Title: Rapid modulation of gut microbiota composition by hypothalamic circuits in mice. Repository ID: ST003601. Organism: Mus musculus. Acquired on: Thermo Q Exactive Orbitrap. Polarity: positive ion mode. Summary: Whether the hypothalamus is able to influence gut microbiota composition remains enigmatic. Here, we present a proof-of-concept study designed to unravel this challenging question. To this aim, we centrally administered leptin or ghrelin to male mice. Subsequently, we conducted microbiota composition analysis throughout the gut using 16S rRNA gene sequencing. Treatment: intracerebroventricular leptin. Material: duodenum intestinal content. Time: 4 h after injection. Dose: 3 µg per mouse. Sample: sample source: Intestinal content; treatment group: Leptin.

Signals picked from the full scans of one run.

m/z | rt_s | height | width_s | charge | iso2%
282.078 | 995 | 7.8e4 | 19 | - | -
260.096 | 995 | 6.7e4 | 16 | - | -
90.052 | 995 | 4.4e4 | 110 | - | -
157.109 | 995 | 4.0e4 | 19 | - | -
150.091 | 995 | 2.5e4 | 19 | - | -
188.128 | 995 | 2.4e4 | 48 | - | -
191.139 | 998 | 4.8e4 | 13 | - | -
170.092 | 1001 | 1.3e6 | 16 | 1 | -
257.124 | 1001 | 1.3e6 | 13 | - | -
104.071 | 1001 | 1.0e6 | 19 | - | -
246.181 | 1001 | 3.5e5 | 13 | - | -
338.182 | 1001 | 2.9e5 | 13 | - | -
206.055 | 1001 | 1.4e5 | 113 | - | -
260.172 | 1001 | 1.3e5 | 10 | - | -
156.066 | 1001 | 3.5e4 | 13 | - | -
141.113 | 1004 | 6.4e5 | 48 | - | -
317.218 | 1004 | 1.4e5 | 16 | - | -
199.975 | 1004 | 1.0e5 | 19 | - | -
199.132 | 1004 | 6.6e4 | 13 | - | -
575.224 | 1004 | 5.1e4 | 13 | - | -
172.956 | 1004 | 4.0e4 | 32 | - | -
267.171 | 1004 | 4.0e4 | 141 | - | -
506.492 | 1004 | 3.9e4 | 42 | - | -
175.954 | 1004 | 3.3e4 | 16 | - | -
182.154 | 1004 | 2.7e4 | 19 | - | -
128.143 | 1004 | 2.7e4 | 29 | - | -
308.091 | 1004 | 2.5e4 | 19 | - | -
249.096 | 1008 | 8.3e4 | 13 | - | -
186.124 | 1008 | 6.3e4 | 26 | - | -
165.112 | 1008 | 2.7e4 | 19 | - | -
570.324 | 1011 | 2.7e5 | 22 | 1 | -
285.119 | 1011 | 1.2e5 | 13 | - | -
109.072 | 1011 | 3.2e4 | 45 | - | -
288.228 | 1011 | 3.1e4 | 26 | - | -
214.647 | 1014 | 4.6e5 | 19 | 2 | -
333.213 | 1014 | 7.3e4 | 13 | - | -
357.249 | 1017 | 1.1e6 | 16 | 1 | -
146.165 | 1017 | 5.9e5 | 16 | 1 | -
136.048 | 1017 | 5.6e5 | 96 | - | -
272.171 | 1017 | 4.5e5 | 13 | - | -
169.095 | 1017 | 3.0e5 | 16 | - | -
191.077 | 1017 | 2.4e5 | 16 | - | -
187.180 | 1017 | 2.3e5 | 13 | - | -
242.642 | 1017 | 2.2e5 | 16 | 2 | -
137.103 | 1017 | 2.2e5 | 13 | - | -
148.110 | 1017 | 2.0e5 | 13 | - | -
343.208 | 1017 | 1.4e5 | 16 | - | -
347.137 | 1017 | 1.4e5 | 13 | - | -
247.037 | 1017 | 1.2e5 | 16 | - | -
315.201 | 1017 | 1.1e5 | 16 | - | -
154.124 | 1017 | 8.8e4 | 10 | - | -
152.022 | 1017 | 6.9e4 | 68 | - | -
373.219 | 1017 | 5.0e4 | 19 | - | -
264.027 | 1017 | 4.6e4 | 13 | - | -
341.218 | 1017 | 4.5e4 | 16 | - | -
269.019 | 1017 | 4.2e4 | 16 | - | -
400.320 | 1017 | 4.1e4 | 35 | - | -
276.054 | 1017 | 4.0e4 | 16 | - | -
90.094 | 1017 | 3.5e4 | 32 | - | -
168.065 | 1017 | 2.8e4 | 39 | - | -
232.165 | 1020 | 2.3e5 | 13 | - | -
129.102 | 1020 | 2.2e5 | 52 | - | -
173.128 | 1020 | 1.3e5 | 19 | - | -
267.062 | 1020 | 5.7e4 | 13 | - | -
179.118 | 1020 | 3.2e4 | 48 | - | -
228.170 | 1020 | 2.9e4 | 39 | - | -
209.103 | 1020 | 2.5e4 | 19 | - | -
369.249 | 1024 | 3.5e5 | 16 | 1 | -
284.135 | 1024 | 5.7e4 | 13 | - | -
228.134 | 1024 | 4.7e4 | 148 | - | -
288.666 | 1024 | 4.7e4 | 13 | - | -
90.094 | 1024 | 4.0e4 | 29 | - | -
95.057 | 1024 | 3.7e4 | 126 | - | -
185.128 | 1027 | 1.0e6 | 19 | 2 | -
246.181 | 1027 | 7.7e5 | 19 | 1 | -
361.219 | 1027 | 5.4e4 | 13 | - | -
131.129 | 1027 | 4.9e4 | 135 | - | -
183.113 | 1027 | 2.7e4 | 87 | - | -
123.594 | 1030 | 2.8e5 | 13 | - | -
205.155 | 1030 | 2.6e5 | 16 | - | -
241.129 | 1030 | 1.3e5 | 13 | - | -
85.076 | 1030 | 3.0e4 | 64 | - | -
116.067 | 1030 | 3.0e4 | 61 | - | -
112.039 | 1030 | 2.6e4 | 29 | - | -
82.048 | 1033 | 5.9e5 | 158 | - | -
257.124 | 1033 | 4.6e5 | 13 | - | -
329.193 | 1033 | 1.2e5 | 16 | - | -
279.106 | 1033 | 9.7e4 | 13 | - | -
431.171 | 1033 | 8.9e4 | 13 | - | -
150.091 | 1033 | 3.4e4 | 563 | - | -
283.103 | 1033 | 3.2e4 | 45 | - | -
357.151 | 1036 | 1.4e5 | 13 | - | -
150.058 | 1040 | 1.1e6 | 45 | - | -
79.990 | 1040 | 6.4e5 | 39 | - | -
141.113 | 1040 | 5.8e5 | 16 | - | -
115.087 | 1040 | 4.5e5 | 58 | 1 | -
260.197 | 1040 | 3.6e5 | 16 | - | -
244.165 | 1040 | 1.3e5 | 16 | - | -
345.213 | 1040 | 9.4e4 | 19 | - | -
386.214 | 1040 | 8.9e4 | 13 | - | -
177.061 | 1040 | 7.5e4 | 16 | - | -
233.022 | 1040 | 4.3e4 | 13 | - | -
390.300 | 1040 | 2.6e4 | 26 | - | -
317.193 | 1043 | 2.3e5 | 13 | - | -
114.062 | 1043 | 2.0e5 | 48 | - | -
338.182 | 1043 | 1.8e5 | 13 | - | -
83.080 | 1043 | 1.4e5 | 35 | - | -
166.072 | 1043 | 3.3e4 | 29 | - | -
212.103 | 1043 | 3.2e4 | 267 | - | -
377.299 | 1043 | 3.0e4 | 23 | - | -
441.340 | 1043 | 2.9e4 | 113 | - | -
135.088 | 1043 | 2.8e4 | 32 | - | -
222.112 | 1043 | 2.5e4 | 36 | - | -
128.071 | 1049 | 5.7e5 | 71 | - | -
114.055 | 1049 | 9.1e4 | 257 | - | -
183.965 | 1049 | 5.0e4 | 164 | - | -
199.108 | 1049 | 4.8e4 | 65 | - | -
164.920 | 1049 | 4.5e4 | 81 | - | -
291.032 | 1049 | 4.2e4 | 74 | - | -
639.575 | 1049 | 3.6e4 | 58 | - | -
190.107 | 1049 | 3.6e4 | 286 | - | -
228.128 | 1049 | 3.5e4 | 77 | - | -
192.077 | 1049 | 3.4e4 | 103 | - | -
93.065 | 1049 | 3.0e4 | 90 | - | -
202.180 | 1049 | 2.9e4 | 23 | - | -
165.055 | 1049 | 2.8e4 | 29 | - | -
113.107 | 1049 | 2.8e4 | 42 | - | -
144.982 | 1052 | 1.0e6 | 157 | - | -
74.060 | 1052 | 9.0e5 | 52 | - | -
130.159 | 1052 | 7.9e5 | 190 | - | -
107.967 | 1052 | 6.6e5 | 87 | - | -
141.113 | 1052 | 5.8e5 | 100 | - | -
428.784 | 1052 | 7.4e4 | 13 | - | -
180.087 | 1052 | 3.2e4 | 61 | - | -
150.128 | 1052 | 2.7e4 | 26 | - | -
104.071 | 1056 | 1.3e6 | 81 | - | -
150.058 | 1056 | 1.3e6 | 23 | - | -
284.135 | 1056 | 2.7e5 | 13 | - | -
114.062 | 1056 | 2.3e5 | 135 | - | -
114.063 | 1056 | 2.1e5 | 45 | - | -
183.084 | 1056 | 3.3e4 | 103 | - | -
154.061 | 1056 | 3.0e4 | 171 | - | -
214.118 | 1056 | 2.7e4 | 58 | - | -
243.109 | 1059 | 3.3e5 | 23 | - | -
288.228 | 1059 | 2.4e5 | 16 | - | -
144.618 | 1059 | 9.4e4 | 13 | - | -
265.091 | 1059 | 5.7e4 | 26 | - | -
213.098 | 1062 | 1.0e6 | 13 | 1 | -
132.077 | 1062 | 9.4e5 | 13 | - | -
270.119 | 1062 | 3.3e5 | 19 | - | -
235.080 | 1062 | 9.8e4 | 19 | - | -
260.171 | 1062 | 9.6e4 | 16 | - | -
213.639 | 1062 | 9.1e4 | 13 | - | -
292.101 | 1062 | 8.6e4 | 19 | - | -
142.939 | 1062 | 7.8e4 | 135 | - | -
289.187 | 1065 | 9.9e4 | 10 | - | -
145.097 | 1065 | 3.3e4 | 68 | - | -
331.197 | 1072 | 5.0e4 | 16 | - | -
246.156 | 1075 | 8.8e5 | 13 | - | -
79.990 | 1075 | 6.0e5 | 29 | - | -
513.309 | 1075 | 6.6e4 | 13 | - | -
83.067 | 1075 | 5.1e4 | 45 | - | -
132.113 | 1075 | 3.4e4 | 42 | - | -
168.102 | 1075 | 3.0e4 | 26 | - | -
227.916 | 1075 | 3.0e4 | 52 | - | -
138.103 | 1075 | 2.9e4 | 45 | - | -
164.930 | 1075 | 2.7e4 | 32 | - | -
158.092 | 1075 | 2.5e4 | 23 | - | -
250.903 | 1075 | 2.5e4 | 36 | - | -
137.046 | 1078 | 1.4e6 | 48 | - | -
87.044 | 1078 | 3.9e4 | 52 | - | -
148.080 | 1078 | 3.6e4 | 97 | - | -
158.154 | 1078 | 3.0e4 | 74 | - | -
136.043 | 1078 | 2.9e4 | 42 | - | -
295.226 | 1078 | 2.8e4 | 68 | - | -
81.049 | 1078 | 2.5e4 | 20 | - | -
307.282 | 1078 | 2.4e4 | 29 | - | -
151.626 | 1082 | 1.3e6 | 16 | 2 | -
144.982 | 1082 | 1.0e6 | 23 | - | -
142.948 | 1082 | 1.1e5 | 196 | - | -
302.243 | 1082 | 6.9e4 | 16 | - | -
155.974 | 1082 | 3.2e4 | 26 | - | -
284.171 | 1082 | 2.6e4 | 32 | - | -
147.984 | 1082 | 2.5e4 | 29 | - | -
276.166 | 1085 | 8.9e5 | 13 | - | -
298.148 | 1085 | 9.0e4 | 13 | - | -
115.073 | 1085 | 2.9e4 | 151 | - | -
232.140 | 1088 | 1.8e5 | 16 | - | -
349.208 | 1088 | 1.6e5 | 13 | - | -
132.113 | 1088 | 4.1e4 | 29 | - | -
83.069 | 1088 | 2.8e4 | 23 | - | -
170.165 | 1091 | 5.7e5 | 16 | 1 | -
199.143 | 1091 | 7.2e4 | 13 | - | -
305.182 | 1091 | 5.9e4 | 26 | - | -
218.150 | 1098 | 5.3e5 | 13 | - | -
240.132 | 1098 | 1.1e5 | 13 | - | -
90.094 | 1098 | 3.7e4 | 23 | - | -
79.990 | 1101 | 6.3e5 | 35 | - | -
289.162 | 1101 | 1.1e5 | 10 | - | -
107.060 | 1101 | 3.6e4 | 16 | - | -
